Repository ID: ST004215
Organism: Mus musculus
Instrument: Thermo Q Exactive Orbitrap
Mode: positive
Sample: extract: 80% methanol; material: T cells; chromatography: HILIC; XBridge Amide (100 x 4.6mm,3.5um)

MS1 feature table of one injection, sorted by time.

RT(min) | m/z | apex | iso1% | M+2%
12.26 | 818.9724 | 1.7e5 | - | -
12.26 | 268.9151 | 1.5e5 | - | -
12.26 | 79.0290 | 1.2e5 | - | -
12.26 | 66.4448 | 1.0e5 | - | -
12.26 | 165.1024 | 1.0e5 | - | -
12.29 | 268.9746 | 3.7e5 | - | -
12.29 | 796.9554 | 2.0e5 | - | -
12.29 | 587.9564 | 1.9e5 | - | -
12.29 | 120.0031 | 1.7e5 | - | -
12.29 | 550.9495 | 1.3e5 | - | -
12.29 | 658.4802 | 1.2e5 | - | -
12.32 | 187.0229 | 2.8e5 | - | -
12.32 | 105.0043 | 2.7e5 | - | -
12.32 | 269.0486 | 2.7e5 | - | -
12.32 | 103.1230 | 1.9e5 | - | -
12.32 | 78.0314 | 1.8e5 | - | -
12.32 | 821.9856 | 1.4e5 | - | -
12.35 | 181.1336 | 1.4e5 | - | -
12.35 | 105.0004 | 1.4e5 | - | -
12.35 | 78.1070 | 7.9e4 | - | -
12.37 | 444.9850 | 6.2e5 | - | -
12.37 | 326.0559 | 6.2e5 | - | -
12.37 | 422.0745 | 6.1e5 | - | -
12.37 | 375.9655 | 5.8e5 | - | -
12.37 | 673.9513 | 2.8e5 | - | -
12.37 | 586.0803 | 2.7e5 | - | -
12.37 | 104.9983 | 2.6e5 | - | -
12.37 | 572.0647 | 2.1e5 | - | -
12.37 | 858.9902 | 1.9e5 | - | -
12.37 | 464.0181 | 1.8e5 | - | -
12.37 | 246.0324 | 1.7e5 | - | -
12.37 | 540.9723 | 1.6e5 | - | -
12.37 | 748.9875 | 1.4e5 | - | -
12.40 | 568.9766 | 5.4e5 | - | -
12.40 | 763.0206 | 5.0e5 | - | -
12.40 | 704.9519 | 4.2e5 | - | -
12.40 | 432.9795 | 4.0e5 | - | -
12.40 | 132.0969 | 3.0e5 | - | -
12.40 | 132.1071 | 2.9e5 | - | -
12.40 | 64.0101 | 2.3e5 | - | -
12.40 | 259.0721 | 2.1e5 | - | -
12.40 | 104.9806 | 2.1e5 | - | -
12.40 | 445.4865 | 1.6e5 | - | -
12.40 | 104.9635 | 1.2e5 | - | -
12.40 | 66.4445 | 8.8e4 | - | -
12.43 | 666.9862 | 2.7e5 | - | -
12.43 | 87.7490 | 2.3e5 | - | -
12.43 | 657.9779 | 2.1e5 | - | -
12.43 | 121.0647 | 1.5e5 | - | -
12.43 | 187.0645 | 1.2e5 | - | -
12.46 | 627.0199 | 6.6e5 | - | -
12.46 | 814.4984 | 4.5e5 | - | -
12.46 | 146.0249 | 3.7e5 | - | -
12.46 | 662.4739 | 3.6e5 | - | -
12.46 | 271.9810 | 3.3e5 | - | -
12.46 | 515.0477 | 3.2e5 | - | -
12.46 | 808.9369 | 2.6e5 | - | -
12.46 | 432.9649 | 2.3e5 | - | -
12.46 | 515.0383 | 2.1e5 | - | -
12.46 | 837.9558 | 2.0e5 | - | -
12.46 | 382.0153 | 1.9e5 | - | -
12.46 | 867.4792 | 1.9e5 | - | -
12.46 | 84.5550 | 1.7e5 | - | -
12.46 | 63.1090 | 1.6e5 | - | -
12.46 | 216.0218 | 1.5e5 | - | -
12.46 | 186.9616 | 1.4e5 | - | -
12.46 | 63.1084 | 1.0e5 | - | -
12.46 | 91.9717 | 9.1e4 | - | -
12.46 | 100.0756 | 7.2e4 | - | -
12.48 | 474.0056 | 5.9e5 | - | -
12.48 | 500.9918 | 4.8e5 | - | -
12.48 | 582.9946 | 4.7e5 | - | -
12.48 | 599.9930 | 3.3e5 | - | -
12.48 | 622.9742 | 2.3e5 | - | -
12.48 | 698.9791 | 2.3e5 | - | -
12.48 | 556.9941 | 1.9e5 | - | -
12.48 | 668.0830 | 1.8e5 | - | -
12.48 | 518.0140 | 1.6e5 | - | -
12.48 | 105.0472 | 1.6e5 | - | -
12.48 | 68.9958 | 1.2e5 | - | -
12.48 | 77.9689 | 1.0e5 | - | -
12.51 | 825.9773 | 4.3e5 | 69 | -
12.51 | 539.4701 | 3.6e5 | - | -
12.51 | 269.0221 | 3.1e5 | - | -
12.51 | 472.9967 | 2.8e5 | - | -
12.51 | 703.4747 | 2.7e5 | - | -
12.51 | 294.9637 | 2.3e5 | - | -
12.51 | 474.5076 | 1.5e5 | - | -
12.51 | 310.0245 | 1.4e5 | - | -
12.51 | 284.0093 | 1.3e5 | - | -
12.51 | 186.1492 | 1.0e5 | - | -
12.54 | 497.9668 | 6.7e5 | - | -
12.54 | 268.9788 | 6.5e5 | - | -
12.54 | 229.0253 | 5.6e5 | - | -
12.54 | 843.5182 | 3.9e5 | - | -
12.54 | 786.9536 | 3.4e5 | - | -
12.54 | 490.0620 | 3.2e5 | - | -
12.54 | 855.4990 | 3.1e5 | - | -
12.54 | 785.4769 | 2.8e5 | - | -
12.54 | 568.9938 | 2.7e5 | - | -
12.54 | 746.9990 | 2.4e5 | - | -
12.54 | 791.0242 | 2.4e5 | - | -
12.54 | 187.0146 | 2.4e5 | - | -
12.54 | 625.9852 | 2.3e5 | - | -
12.54 | 591.9499 | 2.1e5 | - | -
12.54 | 376.9671 | 1.9e5 | - | -
12.54 | 186.9733 | 1.9e5 | - | -
12.54 | 269.0307 | 1.8e5 | - | -
12.54 | 108.2497 | 1.7e5 | - | -
12.54 | 130.9577 | 1.7e5 | - | -
12.54 | 187.0317 | 1.6e5 | - | -
12.54 | 154.0837 | 1.6e5 | - | -
12.54 | 617.4787 | 1.5e5 | - | -
12.54 | 186.9575 | 1.5e5 | - | -
12.54 | 128.7504 | 1.1e5 | - | -
12.56 | 743.9750 | 6.3e5 | 56 | -
12.56 | 773.4959 | 5.3e5 | - | -
12.56 | 664.9970 | 3.4e5 | - | -
12.56 | 187.0257 | 2.9e5 | - | -
12.56 | 645.9981 | 2.3e5 | - | -
12.56 | 64.0214 | 2.0e5 | - | -
12.59 | 884.0185 | 6.9e5 | - | -
12.59 | 732.4959 | 6.7e5 | - | -
12.59 | 621.9748 | 5.9e5 | - | -
12.59 | 785.9793 | 5.7e5 | - | -
12.59 | 227.9911 | 5.5e5 | - | -
12.59 | 82.0263 | 5.3e5 | - | -
12.59 | 75.4450 | 5.2e5 | - | -
12.59 | 66.3325 | 5.1e5 | - | -
12.59 | 106.0394 | 4.5e5 | - | -
12.59 | 67.2484 | 3.9e5 | - | -
12.59 | 188.9747 | 3.8e5 | - | -
12.59 | 621.4722 | 3.5e5 | - | -
12.59 | 408.0590 | 3.5e5 | - | -
12.59 | 435.9868 | 3.1e5 | - | -
12.59 | 541.9940 | 2.8e5 | - | -
12.59 | 392.0275 | 2.4e5 | - | -
12.59 | 269.0495 | 2.3e5 | - | -
12.59 | 93.6679 | 1.7e5 | - | -
12.59 | 610.4933 | 1.6e5 | - | -
12.59 | 75.5564 | 8.1e4 | - | -
12.62 | 486.4882 | 5.6e5 | - | -
12.62 | 896.0000 | 5.0e5 | 59 | -
12.62 | 65.0130 | 4.9e5 | - | -
12.62 | 504.0781 | 4.4e5 | - | -
12.62 | 709.0223 | 3.3e5 | - | -
12.62 | 84.5564 | 2.7e5 | - | -
12.62 | 654.9676 | 2.7e5 | - | -
12.62 | 75.4437 | 2.6e5 | - | -
12.62 | 87.7490 | 2.4e5 | - | -
12.62 | 814.9956 | 2.1e5 | - | -
12.62 | 600.0172 | 1.7e5 | - | -
12.62 | 93.6663 | 1.5e5 | - | -
12.62 | 550.9494 | 1.3e5 | - | -
12.62 | 70.8890 | 8.1e4 | - | -
12.65 | 432.9734 | 5.1e5 | - | -
12.65 | 514.9673 | 4.5e5 | - | -
12.65 | 146.0128 | 3.5e5 | - | -
12.65 | 186.9679 | 2.0e5 | - | -
12.65 | 298.0250 | 1.5e5 | - | -
12.65 | 515.5090 | 1.3e5 | - | -
12.65 | 131.1292 | 1.3e5 | - | -
12.65 | 576.4776 | 1.2e5 | - | -
12.67 | 732.9953 | 2.3e5 | - | -
12.67 | 714.9534 | 2.1e5 | - | -
12.67 | 167.0927 | 1.4e5 | - | -
12.70 | 556.5100 | 4.4e5 | - | -
12.70 | 105.0460 | 3.9e5 | - | -
12.70 | 527.9927 | 3.9e5 | - | -
12.70 | 639.0141 | 3.3e5 | - | -
12.70 | 650.9937 | 3.1e5 | - | -
12.70 | 584.9840 | 3.0e5 | - | -
12.70 | 163.0534 | 1.4e5 | - | -
12.70 | 203.9776 | 9.0e4 | - | -
12.73 | 761.5161 | 6.6e5 | - | -
12.73 | 534.9751 | 6.5e5 | - | -
12.73 | 884.5201 | 4.1e5 | - | -
12.73 | 773.9968 | 3.8e5 | - | -
12.73 | 626.4857 | 1.9e5 | - | -
12.73 | 195.1603 | 1.6e5 | - | -
12.73 | 210.1576 | 1.5e5 | - | -
12.73 | 682.0197 | 1.4e5 | - | -
12.73 | 492.9612 | 1.4e5 | - | -
12.73 | 410.9391 | 1.2e5 | - | -
12.76 | 104.9999 | 2.1e5 | - | -
12.76 | 292.0528 | 1.3e5 | - | -
12.76 | 226.1184 | 1.2e5 | - | -
12.78 | 106.9965 | 6.7e5 | - | -
12.78 | 187.0078 | 4.1e5 | - | -
12.78 | 351.0190 | 3.8e5 | - | -
12.78 | 134.1085 | 1.5e5 | - | -
12.81 | 308.9333 | 5.6e5 | - | -
12.81 | 622.9500 | 5.3e5 | - | -
12.81 | 540.9478 | 4.6e5 | - | -
12.81 | 600.9687 | 3.4e5 | - | -
12.81 | 146.0237 | 2.8e5 | - | -
12.81 | 132.0964 | 2.6e5 | - | -
12.81 | 458.9451 | 2.4e5 | - | -
12.81 | 332.9517 | 2.3e5 | - | -
12.81 | 328.9359 | 1.8e5 | - | -
12.81 | 169.9801 | 1.8e5 | - | -
12.81 | 105.1022 | 1.6e5 | - | -
12.81 | 450.9574 | 1.0e5 | - | -
12.84 | 376.9414 | 6.8e5 | - | -
12.84 | 242.9615 | 5.1e5 | - | -
12.84 | 144.9848 | 4.9e5 | - | -
12.84 | 436.9625 | 4.0e5 | - | -
12.84 | 520.9451 | 2.1e5 | - | -
12.84 | 164.9299 | 2.0e5 | - | -
12.84 | 202.9433 | 1.9e5 | - | -
12.84 | 398.9232 | 1.3e5 | - | -
12.84 | 150.9767 | 1.3e5 | - | -
12.84 | 246.9329 | 1.3e5 | - | -
12.84 | 192.0396 | 8.3e4 | - | -
12.87 | 104.0084 | 3.4e5 | - | -
12.87 | 234.9175 | 2.4e5 | - | -
12.87 | 268.9151 | 2.0e5 | - | -
12.87 | 236.9978 | 1.7e5 | - | -
12.87 | 316.9202 | 1.5e5 | - | -
12.87 | 438.9418 | 1.5e5 | - | -
12.87 | 286.9512 | 1.4e5 | - | -
12.87 | 378.9205 | 1.3e5 | - | -
12.87 | 602.9472 | 1.2e5 | - | -
12.87 | 262.9814 | 1.1e5 | - | -
12.87 | 426.9885 | 1.1e5 | - | -
12.87 | 677.9311 | 1.0e5 | - | -
12.87 | 180.9871 | 9.5e4 | - | -
12.87 | 344.9839 | 9.5e4 | - | -
12.87 | 522.9240 | 9.5e4 | - | -
12.87 | 146.9254 | 8.6e4 | - | -
12.87 | 67.0418 | 8.1e4 | - | -
12.87 | 329.0064 | 7.9e4 | - | -
12.87 | 266.9228 | 7.8e4 | - | -
12.87 | 356.9387 | 6.7e4 | - | -
12.87 | 300.9457 | 6.6e4 | - | -
12.89 | 168.9459 | 5.7e5 | - | -
12.89 | 595.9301 | 5.2e5 | 16 | -
12.89 | 296.9177 | 2.8e5 | - | -
12.89 | 274.9359 | 2.4e5 | - | -
12.89 | 206.0272 | 1.4e5 | - | -
12.89 | 226.9303 | 1.2e5 | - | -
12.89 | 247.0038 | 1.1e5 | - | -
12.89 | 310.9123 | 9.9e4 | - | -
12.89 | 128.9485 | 8.5e4 | - | -
12.89 | 308.7905 | 6.9e4 | - | -
12.89 | 655.9375 | 6.7e4 | - | -
12.89 | 288.9307 | 4.8e4 | - | -
12.92 | 222.0048 | 1.4e5 | - | -
12.92 | 212.9356 | 9.7e4 | - | -
12.92 | 243.2428 | 4.8e4 | - | -
12.95 | 395.4101 | 1.6e5 | - | -
12.95 | 679.9111 | 1.3e5 | - | -
12.95 | 426.0069 | 9.7e4 | - | -
12.95 | 186.9121 | 8.2e4 | - | -
12.95 | 318.8995 | 6.4e4 | - | -
12.95 | 274.9099 | 6.3e4 | - | -
12.95 | 270.8943 | 5.4e4 | - | -
12.95 | 422.0354 | 5.1e4 | - | -
12.95 | 617.9104 | 5.0e4 | - | -
12.95 | 250.8914 | 4.0e4 | - | -
12.95 | 95.0239 | 3.4e4 | - | -
12.98 | 79.0291 | 1.1e5 | - | -
12.98 | 546.9984 | 4.5e4 | - | -
13.00 | 146.1604 | 6.3e4 | - | -
13.00 | 526.8829 | 6.0e4 | - | -
13.00 | 308.2176 | 5.1e4 | - | -
13.00 | 108.0682 | 3.1e4 | - | -
13.00 | 631.0182 | 3.0e4 | - | -
13.00 | 156.1382 | 2.9e4 | - | -
13.03 | 132.0964 | 5.0e5 | - | -
13.03 | 570.9980 | 1.6e5 | 29 | -
13.03 | 552.9717 | 1.4e5 | - | -
13.03 | 428.0360 | 1.0e5 | - | -
13.03 | 222.0547 | 8.8e4 | - | -
13.03 | 229.1909 | 7.3e4 | - | -
13.03 | 589.9227 | 7.0e4 | - | -
13.03 | 611.9027 | 5.9e4 | - | -
13.03 | 442.9002 | 4.0e4 | - | -
13.03 | 153.0634 | 3.1e4 | - | -
13.03 | 178.0240 | 3.1e4 | - | -
13.03 | 174.1600 | 3.0e4 | - | -
13.06 | 78.9557 | 2.7e5 | - | -
13.06 | 181.0283 | 2.5e5 | - | -
13.06 | 404.0248 | 1.4e5 | - | -
13.06 | 241.0493 | 1.1e5 | - | -
13.06 | 147.1621 | 1.0e5 | - | -
13.06 | 567.9407 | 9.5e4 | - | -
13.06 | 283.0186 | 6.9e4 | - | -
13.06 | 589.9919 | 6.5e4 | - | -
13.06 | 248.9123 | 5.5e4 | - | -
13.06 | 114.0661 | 4.5e4 | - | -
13.06 | 212.1392 | 3.3e4 | - | -
13.09 | 118.0818 | 1.1e5 | - | -
13.09 | 364.0648 | 4.6e4 | - | -
13.14 | 115.1230 | 3.3e5 | - | -
13.14 | 117.1023 | 1.4e5 | - | -
13.14 | 132.1186 | 1.1e5 | - | -
13.14 | 545.9590 | 1.0e5 | - | -
13.14 | 200.0227 | 7.6e4 | - | -
13.14 | 278.0632 | 7.6e4 | - | -
13.14 | 132.0873 | 7.2e4 | - | -
13.14 | 261.0368 | 4.4e4 | - | -
13.14 | 166.0526 | 3.9e4 | - | -
13.14 | 118.1007 | 3.6e4 | - | -
13.17 | 122.9456 | 1.4e5 | - | -
13.17 | 123.0844 | 1.0e5 | - | -
13.17 | 184.9199 | 9.6e4 | - | -
13.17 | 132.1118 | 8.4e4 | - | -
13.17 | 224.1391 | 4.0e4 | - | -
13.20 | 142.9481 | 2.3e5 | - | -
13.20 | 121.0647 | 1.6e5 | - | -
13.20 | 183.9745 | 1.2e5 | - | -
13.20 | 131.0896 | 5.8e4 | - | -
13.20 | 198.1235 | 5.0e4 | - | -
13.20 | 112.0757 | 3.2e4 | - | -
13.23 | 106.0863 | 6.1e4 | - | -
13.23 | 228.1340 | 5.9e4 | - | -
13.23 | 139.0974 | 5.0e4 | - | -
13.23 | 138.9383 | 3.1e4 | - | -
13.23 | 211.1077 | 3.0e4 | - | -
13.26 | 132.0969 | 5.3e5 | - | -
13.26 | 132.0843 | 1.2e5 | - | -
13.26 | 290.9097 | 3.0e4 | - | -
13.28 | 268.1037 | 1.5e5 | - | -
13.28 | 200.1755 | 7.2e4 | - | -
13.28 | 434.3120 | 5.2e4 | - | -
13.31 | 132.0972 | 5.3e5 | - | -
13.31 | 118.0822 | 1.2e5 | - | -
13.31 | 466.0131 | 1.2e5 | - | -
13.31 | 217.1043 | 6.9e4 | - | -
13.31 | 487.9949 | 6.1e4 | - | -
13.31 | 289.1864 | 4.9e4 | - | -
13.31 | 173.0920 | 4.7e4 | - | -
13.31 | 445.0345 | 3.7e4 | - | -
13.31 | 146.0922 | 2.4e4 | - | -
13.31 | 135.0802 | 2.3e4 | - | -
13.34 | 80.0495 | 2.3e5 | - | -
13.34 | 70.0652 | 1.7e5 | - | -
13.34 | 170.1287 | 8.4e4 | - | -
13.37 | 82.0525 | 1.3e5 | - | -
13.37 | 156.1494 | 5.9e4 | - | -
13.37 | 348.0697 | 3.5e4 | - | -
13.37 | 166.0934 | 3.3e4 | - | -
13.40 | 444.0311 | 3.7e5 | - | -
13.40 | 550.9218 | 1.1e5 | - | -
13.40 | 243.2064 | 7.0e4 | - | -
13.40 | 218.1497 | 3.8e4 | - | -
13.40 | 219.1853 | 3.4e4 | - | -
13.40 | 158.0923 | 2.5e4 | - | -
13.40 | 228.1705 | 2.5e4 | - | -
13.42 | 132.0840 | 1.3e5 | - | -
13.42 | 117.0740 | 5.5e4 | - | -
13.42 | 427.0946 | 3.9e4 | - | -
13.42 | 272.1502 | 2.8e4 | - | -
13.45 | 120.0904 | 9.1e4 | - | -
13.45 | 572.9029 | 5.2e4 | - | -
13.45 | 130.0652 | 3.8e4 | - | -
13.48 | 133.0992 | 2.2e5 | - | -
13.48 | 744.0806 | 5.6e4 | - | -
13.48 | 200.1392 | 3.6e4 | - | -
13.48 | 203.1581 | 2.5e4 | - | -
13.48 | 132.0784 | 2.5e4 | - | -
13.51 | 528.9395 | 2.2e5 | - | -
13.51 | 186.1486 | 1.4e5 | - | -
13.51 | 259.1761 | 9.8e4 | - | -
13.51 | 522.9315 | 8.1e4 | - | -
13.51 | 185.0920 | 8.0e4 | - | -
13.51 | 242.1495 | 7.1e4 | - | -
13.51 | 564.9971 | 5.2e4 | - | -
13.51 | 133.0792 | 4.6e4 | - | -
13.51 | 175.1311 | 2.9e4 | - | -
13.51 | 186.1236 | 2.8e4 | - | -
13.51 | 140.0695 | 2.4e4 | - | -
13.54 | 506.9574 | 6.2e5 | 10 | -
13.54 | 484.9748 | 2.3e5 | - | -
13.54 | 164.0917 | 1.6e5 | - | -
13.54 | 118.0821 | 1.3e5 | - | -
13.54 | 544.9135 | 6.1e4 | - | -
13.54 | 547.9714 | 5.1e4 | - | -
13.54 | 523.9696 | 3.9e4 | - | -
13.54 | 155.1542 | 2.6e4 | - | -
13.56 | 519.0285 | 1.1e5 | - | -
13.56 | 566.8945 | 4.1e4 | - | -
13.56 | 175.1188 | 3.0e4 | - | -
13.59 | 635.1398 | 2.5e5 | 29 | 15
13.59 | 679.1021 | 5.7e4 | - | -
13.59 | 701.0847 | 4.0e4 | - | -
13.59 | 651.1136 | 3.6e4 | - | -
13.59 | 467.9963 | 2.3e4 | - | -
13.62 | 657.1219 | 9.8e4 | - | -
13.62 | 186.0873 | 2.5e4 | - | -
13.65 | 136.0866 | 3.5e4 | - | -
13.65 | 172.1078 | 2.7e4 | - | -
13.65 | 211.1915 | 2.6e4 | - | -
13.65 | 230.1579 | 2.3e4 | - | -
13.68 | 132.0969 | 5.0e5 | - | -
13.68 | 82.0481 | 7.6e4 | - | -
13.68 | 142.0863 | 2.4e4 | - | -
13.71 | 152.0816 | 2.7e4 | - | -
13.73 | 132.0972 | 5.1e5 | - | -
